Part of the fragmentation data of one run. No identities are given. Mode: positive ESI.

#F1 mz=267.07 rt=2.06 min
159.001	25
161.123	17
198.862	25
207.146	33
209.043	35
217.023	58
221.146	37
224.767	25
230.920	47
235.249	22
238.785	29
240.849	21
248.085	59
249.159	100

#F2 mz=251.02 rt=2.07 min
80.954	28
90.934	28
121.981	33
145.017	27
158.167	55
188.030	49
201.113	68
206.937	29
222.177	60
223.115	72
227.785	89
232.079	53
233.136	100
242.292	28

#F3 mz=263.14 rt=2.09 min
80.978	27
147.034	35
162.956	21
173.223	23
186.932	35
203.136	72
204.898	100
216.239	31
217.172	33
227.099	59
234.869	30
239.913	81
246.162	23
257.171	43

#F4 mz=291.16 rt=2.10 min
165.053	5
175.070	10
176.930	3
217.196	7
222.970	14
233.091	11
245.147	9
247.008	6
255.043	16
259.091	100
262.122	7
262.901	6
270.851	4
273.257	14

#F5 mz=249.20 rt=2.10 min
131.024	18
161.182	19
175.026	10
180.951	9
187.121	7
190.960	18
203.171	10
205.050	33
216.959	8
218.866	13
220.871	100
225.867	14
231.032	85
242.999	17

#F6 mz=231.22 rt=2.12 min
84.017	41
85.087	11
85.975	6
98.054	15
99.073	8
125.895	58
128.085	11
129.936	89
144.064	5
154.053	24
171.922	100
185.097	5
189.194	23
213.097	20

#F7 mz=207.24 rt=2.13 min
80.917	58
123.115	10
133.059	43
147.033	41
147.964	12
148.989	16
151.056	57
160.915	22
163.043	12
164.958	28
166.040	13
178.884	46
189.115	100
194.897	12

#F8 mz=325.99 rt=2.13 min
205.993	11
238.050	9
239.164	100
241.125	6
249.184	6
278.965	5
280.121	10
283.949	5
290.030	7
295.694	7
302.746	11
306.951	21
308.097	15
324.361	6

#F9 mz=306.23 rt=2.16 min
217.123	36
218.112	59
227.871	18
236.174	19
237.911	21
246.105	40
259.881	38
261.146	86
262.168	100
269.804	38
276.917	52
277.801	26
287.282	51
288.187	70

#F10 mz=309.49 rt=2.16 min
101.972	21
105.047	18
204.157	30
208.090	36
214.157	34
221.986	66
232.127	44
250.023	100
251.102	23
263.057	38
265.076	43
273.028	15
285.775	20
291.032	31

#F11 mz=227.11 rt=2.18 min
90.874	21
135.063	6
147.049	6
155.078	5
157.076	7
158.979	100
165.068	12
175.098	13
180.949	16
190.970	22
198.870	15
203.764	6
208.990	77
216.159	4

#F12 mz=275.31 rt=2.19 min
80.925	15
156.942	14
192.886	15
204.835	20
206.837	30
215.034	35
217.140	78
218.080	10
228.745	24
238.948	10
243.169	13
251.260	12
251.987	30
257.040	100

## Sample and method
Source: Okeania hirsuta
Data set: Cyanobacteria, Okeania hirsuta
